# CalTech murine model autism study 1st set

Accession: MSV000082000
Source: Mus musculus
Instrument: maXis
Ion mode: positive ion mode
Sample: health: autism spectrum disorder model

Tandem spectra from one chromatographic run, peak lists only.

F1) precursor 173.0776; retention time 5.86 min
mz,intensity
77.939,48
80.947,37
110.976,35
111.978,32
112.950,34
121.005,29
131.932,109
132.963,100
133.066,55
136.078,42
139.019,47
141.957,31
149.937,145
150.013,66
150.900,34
150.970,100
154.933,55
155.105,35
155.973,43
164.012,39
171.072,53
173.076,999

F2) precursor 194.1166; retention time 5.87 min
mz,intensity
89.060,58
128.981,122
130.999,63
133.043,73
133.964,63
134.011,46
135.041,93
136.925,61
137.051,44
152.970,37
152.980,46
155.037,56
167.107,49
172.031,88
172.978,58
177.086,63
183.105,78
190.924,56
194.115,999

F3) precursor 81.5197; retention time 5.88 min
mz,intensity
76.515,249
79.017,999
79.520,112

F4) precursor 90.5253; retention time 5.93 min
mz,intensity
79.016,999
87.004,274
88.023,674

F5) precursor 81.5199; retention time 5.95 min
mz,intensity
75.010,137
76.513,122
79.017,999

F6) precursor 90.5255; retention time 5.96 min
mz,intensity
78.000,89
79.018,302
87.003,501
87.062,55
88.023,999

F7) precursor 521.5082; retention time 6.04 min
mz,intensity
153.002,133
159.011,137
192.098,137
219.010,137
252.961,147
259.004,174
326.029,137
332.960,174
442.480,147
442.660,160
459.196,192
471.009,137
498.492,770
498.986,165
507.497,999
507.693,151
507.993,156
513.194,142
518.022,156
519.006,151
519.523,179
519.925,160

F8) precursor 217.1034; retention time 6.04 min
mz,intensity
80.944,120
88.949,78
117.068,69
133.926,69
139.004,72
139.081,51
146.106,81
150.954,60
153.006,78
155.974,60
158.010,78
160.074,63
171.926,51
173.020,90
181.117,81
190.959,114
192.997,135
205.079,57
206.941,54
217.104,999

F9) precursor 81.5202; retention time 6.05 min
mz,intensity
76.515,569
77.012,135
79.018,999

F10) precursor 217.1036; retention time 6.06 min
mz,intensity
80.946,80
97.989,59
116.107,71
130.995,87
132.965,61
140.994,64
155.968,61
157.951,87
158.013,85
174.949,59
175.020,68
176.951,101
177.004,68
182.107,82
183.176,61
192.968,111
194.990,71
199.035,66
203.258,71
209.038,85
210.976,71
217.105,999

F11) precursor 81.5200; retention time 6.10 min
mz,intensity
76.513,535
78.950,125
79.018,999

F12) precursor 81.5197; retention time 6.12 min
mz,intensity
76.515,320
78.912,62
79.018,999
79.125,52

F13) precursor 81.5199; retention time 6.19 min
mz,intensity
76.513,299
79.016,999

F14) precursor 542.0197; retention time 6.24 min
mz,intensity
174.974,46
233.189,254
272.773,45
300.146,59
308.094,141
372.071,53
395.992,96
424.452,49
451.492,99
480.480,57
489.721,83
498.492,999
498.996,191
499.518,59
501.002,47
507.498,221
507.994,68
510.000,302
510.515,154
519.007,194
524.488,63
527.504,62

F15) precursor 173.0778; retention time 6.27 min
mz,intensity
130.057,30
131.927,141
131.946,53
141.973,55
149.036,96
150.010,116
151.974,75
153.056,60
155.976,60
158.018,78
173.080,999

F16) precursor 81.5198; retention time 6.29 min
mz,intensity
76.515,114
79.018,999
80.018,127

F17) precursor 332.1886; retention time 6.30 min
mz,intensity
86.990,40
88.001,45
97.988,48
117.074,40
135.081,58
151.058,75
180.138,47
196.137,60
212.110,140
227.201,44
228.194,40
230.118,54
243.049,41
265.313,42
273.068,40
288.020,51
289.902,67
304.151,68
308.100,48
312.908,51
330.665,41
332.188,999

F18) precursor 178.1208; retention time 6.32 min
mz,intensity
119.052,90
121.099,98
130.996,81
131.087,58
150.061,61
155.962,84
160.059,61
163.005,75
163.967,70
174.990,70
175.074,78
178.123,999

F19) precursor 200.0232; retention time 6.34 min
mz,intensity
74.930,106
98.977,999
116.983,221
126.969,161
128.952,124
134.997,143
144.126,134
158.008,203
158.061,110
159.057,147
159.998,129
165.002,78
175.959,106
175.981,253
177.008,368
177.053,106
178.076,138
182.021,147
189.078,166
190.043,78
194.989,92
195.014,216

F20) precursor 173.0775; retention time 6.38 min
mz,intensity
90.899,30
110.958,37
112.027,39
125.988,34
129.999,44
131.930,294
131.998,89
132.955,36
133.924,27
133.961,36
143.999,34
149.940,160
149.964,49
150.010,75
150.976,32
155.948,39
155.975,62
156.064,36
167.012,40
167.968,29
168.027,27
173.078,999

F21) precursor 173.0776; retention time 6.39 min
mz,intensity
90.933,64
100.990,33
112.968,38
113.984,40
116.026,40
125.951,43
130.062,31
131.932,48
132.004,116
132.889,40
133.925,24
141.067,40
143.999,38
149.005,36
149.942,137
150.010,50
150.941,47
150.967,31
155.077,50
155.108,36
166.035,38
173.078,999

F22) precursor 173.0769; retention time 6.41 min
mz,intensity
98.992,34
110.976,40
123.114,62
130.005,50
131.927,233
132.008,45
137.101,40
142.053,42
143.993,45
147.057,59
149.938,34
150.012,42
150.974,55
154.118,25
160.055,54
168.999,59
173.078,999

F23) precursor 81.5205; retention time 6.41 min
mz,intensity
76.516,461
78.989,189
79.017,999
79.044,224
79.130,328

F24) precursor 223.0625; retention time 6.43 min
mz,intensity
114.987,148
116.987,134
117.070,116
121.068,120
128.962,130
146.093,139
146.108,148
155.012,162
165.017,102
165.063,111
167.028,102
176.984,125
179.964,111
182.952,120
191.996,116
193.004,153
194.987,102
198.981,97
199.139,102
207.032,532
209.009,162
223.059,999

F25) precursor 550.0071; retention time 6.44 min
mz,intensity
113.010,109
160.989,113
164.990,140
337.908,124
347.043,120
426.858,109
431.500,117
433.942,163
433.978,109
487.534,124
517.034,140
518.176,132
527.001,999
527.460,144
527.508,120
527.992,105
531.501,307
535.271,124
537.003,249
538.502,117
539.484,124
540.511,202

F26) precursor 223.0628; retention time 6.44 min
mz,intensity
97.966,194
98.976,534
135.041,222
149.128,166
158.015,340
159.000,173
163.076,146
164.918,194
172.023,194
174.978,180
178.119,180
179.105,229
182.060,153
188.122,250
191.001,562
192.000,187
194.990,153
201.071,166
202.996,153
207.030,770
213.089,180
223.063,999

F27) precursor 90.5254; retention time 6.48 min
mz,intensity
78.004,148
79.018,413
87.004,999
88.023,798
89.013,87

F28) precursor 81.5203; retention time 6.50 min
mz,intensity
76.506,219
79.018,999

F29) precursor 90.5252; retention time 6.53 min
mz,intensity
77.998,89
79.014,127
79.080,96
87.002,277
88.004,154
88.022,999

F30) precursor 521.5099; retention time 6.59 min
mz,intensity
99.068,111
100.077,102
232.889,123
236.071,128
245.929,111
261.924,119
280.877,187
281.848,136
283.938,136
312.050,119
315.955,132
339.800,123
349.164,106
397.072,140
399.054,179
407.073,106
448.112,111
482.923,102
498.495,999
507.496,391
508.727,136
516.487,102

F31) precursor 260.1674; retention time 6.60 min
mz,intensity
98.972,84
116.987,101
123.075,101
134.971,71
140.999,57
156.040,74
156.176,47
157.171,101
158.008,77
158.958,77
177.006,188
195.012,67
197.041,74
200.920,57
214.165,198
219.026,138
227.123,101
236.978,61
243.105,57
243.138,64
256.005,71
260.166,999

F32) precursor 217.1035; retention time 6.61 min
mz,intensity
97.988,42
98.972,59
108.913,54
111.992,87
133.968,51
134.979,54
151.071,51
151.939,44
158.014,91
170.979,68
173.986,51
174.958,122
176.969,51
183.018,54
193.131,112
193.959,44
194.989,59
195.059,63
198.148,68
200.962,65
210.979,59
217.104,999

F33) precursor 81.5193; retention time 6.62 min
mz,intensity
76.514,156
79.018,999
79.515,185

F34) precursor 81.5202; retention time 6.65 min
mz,intensity
76.515,304
77.007,97
79.017,999

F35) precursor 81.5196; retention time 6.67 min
mz,intensity
76.515,673
78.107,87
79.018,999

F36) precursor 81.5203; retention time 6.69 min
mz,intensity
76.515,202
79.017,999

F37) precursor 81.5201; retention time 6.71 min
mz,intensity
77.014,103
78.935,61
79.017,999

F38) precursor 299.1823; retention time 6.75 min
mz,intensity
95.089,103
110.063,87
121.097,84
137.025,96
145.103,96
176.036,42
197.190,51
203.923,90
205.013,90
207.005,122
229.078,199
239.998,64
257.235,71
266.072,106
275.049,71
295.853,51
297.203,61
299.186,999

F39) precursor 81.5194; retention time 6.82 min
mz,intensity
76.514,236
76.536,69
79.017,999

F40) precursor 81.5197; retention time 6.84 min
mz,intensity
76.515,393
79.017,999

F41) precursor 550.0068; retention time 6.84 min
mz,intensity
133.969,80
156.086,77
191.073,94
241.958,77
307.085,80
342.929,83
346.129,86
364.005,89
510.007,97
510.502,174
513.025,86
519.501,144
526.484,100
526.519,100
527.000,999
527.499,138
527.974,80
528.990,89
532.996,86
534.667,86
536.997,141
538.497,177

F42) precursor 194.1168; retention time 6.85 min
mz,intensity
89.059,72
98.984,56
100.993,61
107.069,67
135.040,139
154.072,89
159.002,64
164.987,47
167.019,50
168.103,92
171.028,61
171.989,72
173.073,125
184.073,89
185.895,70
188.021,58
188.126,42
188.967,72
190.053,56
192.079,103
194.116,999

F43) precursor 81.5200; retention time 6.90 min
mz,intensity
76.514,132
79.018,999

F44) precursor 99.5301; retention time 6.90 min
mz,intensity
80.006,390
87.006,999
88.004,768
88.022,463
97.007,329
97.028,365
97.999,329

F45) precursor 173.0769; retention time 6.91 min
mz,intensity
84.958,95
90.902,55
105.091,52
118.010,83
118.909,92
125.959,55
131.917,92
132.001,66
132.888,55
138.966,92
149.049,95
149.939,98
150.015,158
151.937,100
167.009,86
173.077,999

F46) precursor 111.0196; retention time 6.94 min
mz,intensity
77.993,118
78.998,205
79.020,150
82.994,87
87.004,999
87.087,49
88.006,244
88.022,171
88.954,94
89.010,87
96.007,324
97.009,442
99.010,191
106.011,77
109.020,202

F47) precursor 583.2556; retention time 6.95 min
mz,intensity
133.966,51
192.112,51
237.097,69
271.145,57
279.116,51
297.124,409
299.133,53
306.988,49
314.122,49
355.084,56
402.193,61
419.147,61
437.480,59
438.213,54
464.229,62
486.961,53
491.085,53
526.516,48
549.000,53
556.951,54
566.331,62
583.258,999

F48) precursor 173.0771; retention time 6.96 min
mz,intensity
90.903,43
90.946,45
92.948,58
100.110,70
122.017,70
126.922,61
126.962,38
131.004,56
131.927,132
132.000,76
132.030,90
134.975,72
143.056,67
149.002,52
149.934,85
150.013,63
161.059,74
167.951,56
170.059,52
170.951,36
171.117,40
173.077,999

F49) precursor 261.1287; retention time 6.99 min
mz,intensity
139.113,125
146.103,65
158.012,90
158.991,86
159.076,112
174.969,151
176.980,138
177.000,146
185.023,168
195.019,177
199.062,95
203.963,103
218.159,129
219.021,73
219.098,116
222.883,86
236.759,73
236.855,95
242.995,86
244.995,168
246.079,121
261.132,999

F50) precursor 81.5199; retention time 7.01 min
mz,intensity
76.513,120
79.018,999
79.167,86
79.520,101

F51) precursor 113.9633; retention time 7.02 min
mz,intensity
90.947,102
93.957,63
100.028,126
100.942,54
113.964,999

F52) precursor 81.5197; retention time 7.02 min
mz,intensity
76.517,161
79.018,999

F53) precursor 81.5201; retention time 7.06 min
mz,intensity
75.010,118
79.018,999
79.058,136

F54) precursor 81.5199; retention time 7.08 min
mz,intensity
76.514,253
79.018,999
79.103,35

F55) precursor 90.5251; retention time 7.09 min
mz,intensity
77.997,99
79.016,498
87.003,603
88.023,999

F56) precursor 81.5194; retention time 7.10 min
mz,intensity
76.515,353
79.018,999
79.518,82

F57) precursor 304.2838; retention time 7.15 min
mz,intensity
104.075,90
113.057,162
118.086,75
122.075,99
131.072,96
131.928,75
159.017,129
179.089,150
179.107,397
183.028,84
184.074,81
193.987,75
238.902,138
239.112,102
247.070,93
269.887,84
272.046,96
279.016,75
282.000,96
282.843,81
302.306,78
304.286,999

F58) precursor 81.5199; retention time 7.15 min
mz,intensity
76.514,255
79.017,999
81.518,45

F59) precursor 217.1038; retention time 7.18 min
mz,intensity
84.958,87
97.098,94
98.976,97
116.987,87
119.084,60
131.948,117
133.920,104
134.919,87
156.972,57
158.017,94
163.203,87
171.985,101
173.982,205
174.951,74
176.023,70
176.954,70
176.973,137
177.009,67
185.982,67
192.994,104
194.961,70
217.105,999

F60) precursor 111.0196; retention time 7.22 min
mz,intensity
78.000,273
79.000,214
87.003,999
88.004,383
88.023,240
96.011,490
97.010,431
98.965,44
99.009,170
99.934,55
100.014,88
106.016,133
108.900,55
